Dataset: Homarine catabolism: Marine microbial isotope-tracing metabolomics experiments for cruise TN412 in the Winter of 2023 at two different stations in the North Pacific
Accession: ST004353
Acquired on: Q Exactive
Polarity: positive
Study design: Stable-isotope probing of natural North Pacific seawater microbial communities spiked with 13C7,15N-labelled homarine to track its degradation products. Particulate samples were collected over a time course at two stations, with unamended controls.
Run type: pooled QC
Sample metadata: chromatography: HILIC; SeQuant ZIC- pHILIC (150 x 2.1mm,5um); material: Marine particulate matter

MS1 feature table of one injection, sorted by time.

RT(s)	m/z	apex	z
955	368.098	4.4e4	-
956	88.076	2.3e5	-
956	312.041	8.0e4	-
956	322.947	5.0e4	-
957	354.051	4.0e4	-
957	112.051	2.7e4	-
957	158.913	2.4e4	-
958	281.920	5.8e4	1
958	77.039	4.3e4	-
958	118.035	3.1e4	-
960	442.884	2.7e4	-
963	226.977	4.4e4	-
964	384.935	3.5e4	-
967	183.953	2.6e4	-
967	344.916	3.4e4	-
969	303.902	5.4e4	-
969	258.955	3.8e4	-
970	75.056	1.7e5	-
973	112.062	6.4e4	-
973	242.977	4.4e4	-
973	348.968	3.3e4	-
973	240.957	3.1e4	-
974	224.979	2.4e5	-
974	201.963	5.0e4	-
974	199.930	2.9e4	-
975	98.072	2.2e5	1
975	100.076	1.3e5	-
975	242.990	2.6e4	-
976	60.058	2.9e4	-
979	94.046	1.3e5	-
981	308.091	5.8e4	-
982	284.004	3.6e4	-
986	164.921	6.7e4	-
986	282.970	5.6e4	-
986	241.943	5.3e4	-
986	225.980	2.9e4	-
987	189.160	4.2e4	-
990	165.067	8.1e4	-
992	106.087	4.7e4	-
992	96.081	4.6e4	-
993	215.089	4.5e4	-
993	60.058	3.0e4	-
994	223.945	9.2e4	-
996	234.077	7.0e4	-
999	116.071	8.9e4	-
1002	133.097	1.4e5	-
1002	115.087	2.9e4	-
1005	102.022	5.1e4	-
1007	101.026	4.0e4	-
1007	256.887	2.7e4	-
1008	95.050	1.7e5	-
1009	324.077	4.1e4	-
1010	281.936	3.8e4	-
1013	240.909	3.5e4	-
1013	396.037	2.6e4	-
1019	257.921	3.5e4	-
1020	222.911	5.5e4	-
1020	259.954	3.2e4	-
1021	341.104	6.9e4	-
1022	118.123	3.5e4	-
1027	275.091	4.0e4	-
1030	92.037	2.3e5	-
1036	272.970	1.3e5	-
1037	94.046	1.5e5	-
1037	269.035	1.4e5	-
1041	111.040	2.6e4	-
1042	294.952	2.9e4	-
1044	122.007	2.3e5	-
1044	227.018	2.6e4	-
1047	199.181	2.8e4	-
1048	80.050	8.0e4	-
1049	88.051	2.9e4	-
1049	60.058	2.5e4	-
1050	165.067	7.2e4	-
1050	122.072	2.8e4	-
1051	75.056	2.1e5	-
1051	100.076	1.6e5	-
1051	282.030	8.4e4	-
1051	137.082	3.2e4	-
1052	228.196	1.0e5	-
1052	112.062	6.6e4	-
1052	255.019	3.2e4	-
1052	105.074	2.7e4	-
1055	163.076	3.3e4	-
1055	240.022	2.4e4	-
1056	236.953	3.6e4	-
1059	95.050	1.8e5	-
1059	77.039	5.6e4	-
1060	88.076	2.4e5	1
1060	96.081	4.8e4	-
1060	177.055	4.7e4	-
1061	202.918	3.6e4	-
1066	266.956	2.9e4	-
1067	101.027	3.0e4	-
1069	222.966	3.4e4	-
1070	383.400	3.0e4	-
1072	102.092	1.5e5	-
1075	241.019	2.7e4	-
1075	78.956	2.6e4	-
1076	122.007	2.4e5	-
1076	120.973	1.4e5	-
1076	100.076	1.3e5	-
1079	170.068	3.1e4	-
1080	92.037	2.3e5	-
1080	223.987	4.4e4	-
1081	77.039	4.9e4	-
1081	222.953	4.0e4	-
1086	179.997	3.6e4	-
1087	105.045	3.2e4	-
1090	183.029	7.1e4	-
1090	149.117	4.0e4	-
1090	353.936	3.0e4	-
1093	166.065	1.0e5	-
1093	274.057	2.7e4	-
1094	237.987	6.9e4	-
1097	164.136	2.8e4	-
1101	75.056	2.3e5	-
1101	102.092	1.5e5	-
1101	165.067	7.2e4	-
1101	75.100	4.6e4	-
1102	231.983	3.6e4	-
1102	60.058	2.7e4	-
1104	112.062	7.5e4	-
1104	98.097	5.1e4	-
1104	84.056	3.2e4	-
1105	100.076	1.4e5	-
1106	226.937	2.9e4	-
1106	112.051	2.9e4	-
1107	77.039	5.5e4	-
1108	111.067	4.6e4	-
1108	73.066	4.5e4	-
1108	97.040	3.7e4	-
1108	123.056	3.2e4	-
1108	226.180	2.5e4	-
1109	147.113	8.0e4	-
1109	339.264	3.7e4	-
1110	62.982	5.7e4	-
1111	95.050	1.9e5	-
1112	130.086	5.3e4	-
1112	244.935	4.9e4	-
1112	176.093	4.8e4	-
1112	318.112	3.7e4	-
1112	198.008	3.2e4	-
1112	84.081	3.1e4	-
1113	178.963	3.9e4	-
1114	124.004	4.5e4	-
1116	122.970	2.4e4	-
1117	241.004	3.7e4	-
1118	181.031	2.3e5	-
1118	186.944	1.1e5	-
1118	239.022	5.8e4	-
1119	88.076	2.4e5	-
1119	128.954	1.7e5	-
1121	180.982	2.4e4	-
1122	195.975	5.6e4	-
1124	95.050	2.0e5	-
1126	102.092	1.4e5	-
1127	202.922	2.7e4	-
1127	248.170	2.6e4	-
1127	141.984	2.6e4	-
1130	178.986	5.0e4	-
1130	354.099	3.0e4	-
1130	89.060	2.7e4	-
1131	89.108	2.5e4	-
1132	186.953	2.4e4	-
1133	60.058	3.0e4	-
1133	207.018	2.6e4	-
1134	220.920	5.7e4	-
1134	115.964	3.4e4	-
1134	290.975	3.4e4	-
1134	97.065	2.5e4	-
1134	259.021	2.4e4	-
1135	95.050	2.1e5	-
1135	190.957	2.9e4	-
1136	193.002	3.8e4	-
1136	221.024	3.5e4	-
1137	219.990	4.7e4	-
1139	268.993	3.4e4	-
1140	116.002	5.0e4	-
1141	240.998	2.6e4	-
1142	139.988	5.7e4	-
1144	126.042	2.5e4	-
1145	165.067	7.1e4	-
1148	306.852	3.9e4	-
1148	441.913	2.8e4	-
1149	320.929	6.7e4	-
1149	345.930	2.7e4	-
1149	497.832	2.6e4	-
1150	88.076	2.4e5	1
1150	95.050	2.0e5	-
1150	321.913	7.6e4	1
1150	77.039	5.0e4	-
1150	278.862	4.5e4	-
1150	164.971	3.2e4	-
1150	346.926	2.6e4	-
1151	303.902	2.2e5	1
1151	274.959	2.1e5	-
1151	366.911	6.8e4	-
1151	519.815	6.0e4	-
1151	259.937	4.7e4	-
1151	406.891	3.3e4	-
1151	343.895	3.1e4	-
1151	524.770	2.8e4	-
1152	92.037	2.1e5	-
1152	325.884	1.4e5	1
1152	344.929	1.4e5	-
1152	284.870	1.4e5	-
1152	514.859	1.3e5	-
1152	279.915	6.8e4	-
1152	360.906	6.1e4	-
1152	341.861	3.9e4	-
1152	300.844	3.0e4	-
1153	347.866	5.1e4	-
1153	319.880	4.8e4	-
1153	448.952	3.8e4	-
1153	560.828	2.8e4	-
1159	102.092	1.4e5	-
1159	176.122	4.5e4	-
1159	282.030	3.9e4	-
1161	176.116	5.2e4	-
1162	88.076	2.4e5	1
1167	92.037	2.1e5	1
1171	165.067	7.5e4	-
1171	199.042	6.1e4	-
1172	111.040	2.5e4	-
1173	195.975	6.2e4	-
1174	116.017	3.3e4	-
1176	143.049	8.8e4	-
1183	95.050	2.4e5	-
1185	244.024	3.6e4	-
1187	94.547	2.7e4	-
1189	221.008	3.0e4	-
1189	405.851	2.5e4	-
1190	400.895	2.7e4	-
1190	241.943	2.5e4	-
1191	180.045	2.8e4	-
1193	111.092	2.0e5	-
1193	97.077	1.0e5	-
1193	337.899	9.3e4	-
1193	95.061	9.1e4	-
1193	164.921	8.6e4	-
1193	103.087	5.9e4	-
1193	223.945	5.7e4	-
1193	101.071	5.3e4	-
1193	117.066	5.1e4	-
1193	99.056	5.0e4	-
1193	142.939	5.0e4	-
1193	109.076	4.5e4	-
1193	113.071	4.3e4	-
1193	202.918	3.8e4	-
1193	117.103	3.6e4	-
1193	126.066	3.3e4	-
1193	222.911	3.3e4	-
1193	122.072	3.3e4	-
1193	138.066	3.1e4	-
1193	132.102	3.0e4	-
1193	112.051	2.8e4	-
1193	99.092	2.5e4	-
1193	98.072	2.3e5	-
1193	75.056	2.2e5	-
1193	142.004	2.9e4	-
1194	153.091	3.0e4	-
1195	87.092	1.5e5	-
1195	69.045	4.0e4	-
1195	124.051	3.9e4	-
1196	120.024	1.2e5	-
1196	75.100	5.1e4	-
1197	223.097	4.4e4	-
1198	95.050	2.4e5	-
1198	198.008	3.2e4	-
1204	157.029	2.4e4	-
1205	95.050	2.4e5	-
1205	215.089	7.1e4	-
1209	137.082	3.1e4	-
1210	240.022	2.6e4	-
1212	102.092	1.4e5	-
1212	120.024	1.2e5	-
1216	215.973	2.4e4	-
1220	102.092	1.2e5	-
1226	142.004	2.4e4	-
1230	98.072	2.1e5	-
1230	123.067	4.1e4	-
1234	77.039	6.5e4	-
1234	115.123	3.8e4	-
1235	119.069	1.5e5	-
1235	124.087	9.5e4	-
1235	142.004	2.9e4	-
1236	95.050	2.4e5	-
1238	143.049	1.0e5	-
1241	186.953	2.7e4	-
1243	62.061	2.0e5	-
1245	274.057	2.7e4	-
1246	107.071	3.8e4	-
1254	92.037	1.8e5	-
1255	75.056	2.0e5	-
1255	268.993	3.7e4	-
1260	102.092	1.4e5	-
1261	95.050	2.4e5	-
1265	75.056	2.1e5	-
1267	178.986	5.3e4	-
1268	197.017	3.6e4	-
1268	142.004	2.5e4	-
1274	164.971	3.6e4	-
1275	156.991	3.5e4	-
1276	143.049	9.0e4	-
1277	83.061	2.4e5	-
1277	100.076	1.3e5	-
1278	98.072	2.1e5	1
1278	152.047	4.3e4	-
1283	141.983	2.8e4	-
1284	62.061	1.7e5	-
1287	115.964	3.9e4	-
1287	142.004	2.9e4	-
1291	193.002	3.8e4	-
1292	129.077	3.3e4	-
1293	95.050	2.4e5	-
1293	167.047	3.6e4	-
1295	165.067	8.9e4	-
1295	207.018	2.4e4	-
1298	290.975	3.5e4	-
1299	140.972	3.5e4	-
1301	62.061	1.6e5	-
1304	120.024	1.6e5	-
1306	83.061	1.9e5	-
1308	120.024	1.6e5	-
1309	75.056	2.2e5	-
1309	142.061	6.1e4	-
1310	98.072	2.3e5	1
1313	165.071	2.5e4	-
1322	139.988	5.7e4	-
1325	62.061	1.6e5	-
1328	92.037	1.4e5	-
1329	120.024	1.6e5	-
1345	198.001	5.2e4	-
1349	98.072	2.1e5	-
1353	88.076	2.3e5	-
1355	219.983	2.8e4	-
1359	102.092	1.4e5	-
1359	92.037	1.4e5	-
1364	182.031	6.3e4	-
1367	174.001	2.6e4	-
1369	142.004	2.6e4	-
1370	231.983	4.2e4	-
1371	259.963	2.4e4	-
1372	120.024	2.0e5	-
1372	257.987	4.8e4	-
1372	259.021	4.2e4	-
1372	180.003	2.7e4	-
1372	175.981	2.4e4	-
1373	203.994	1.0e5	1
1373	197.009	9.1e4	-
1374	241.010	3.1e4	-
1374	219.971	2.8e4	-
1375	238.988	3.8e4	-
1375	239.976	2.5e4	-
1376	247.983	8.0e4	-
1376	181.939	5.7e4	-
1376	215.973	3.1e4	-
1376	125.045	2.8e4	-
1377	201.030	5.3e4	-
1378	83.061	2.3e5	-
1378	87.092	1.9e5	-
1378	111.092	1.4e5	-
1378	101.071	6.8e4	-
1378	69.045	6.4e4	-
1378	76.076	4.9e4	-
1378	117.066	4.7e4	-
1378	85.077	4.7e4	-
1378	127.087	4.1e4	-
1378	103.087	3.9e4	-
1378	117.103	3.8e4	-
1378	95.044	3.6e4	-
1378	141.114	3.4e4	-
1378	78.956	3.2e4	-
1378	367.094	3.0e4	-
1378	128.082	2.9e4	-
1378	126.066	2.8e4	-
1378	89.035	2.7e4	-
1378	100.040	2.7e4	-
1378	140.082	2.5e4	-
1379	234.918	1.1e5	-
1379	144.928	1.0e5	-
1379	226.936	9.7e4	-
1379	97.077	7.6e4	-
1379	140.971	5.5e4	-
1379	309.041	3.3e4	-
1381	98.072	1.9e5	-
1382	144.043	2.4e4	-
1384	120.024	2.2e5	-
1384	179.991	2.8e4	-
1385	77.039	6.8e4	-
1387	178.014	4.5e4	-
1387	142.004	2.8e4	-
1387	216.006	2.6e4	-
1388	314.002	2.5e4	-
1389	87.092	1.5e5	-
1389	259.148	1.1e5	-
1389	234.918	7.9e4	-
1389	118.123	3.6e4	-
1389	160.004	3.5e4	-
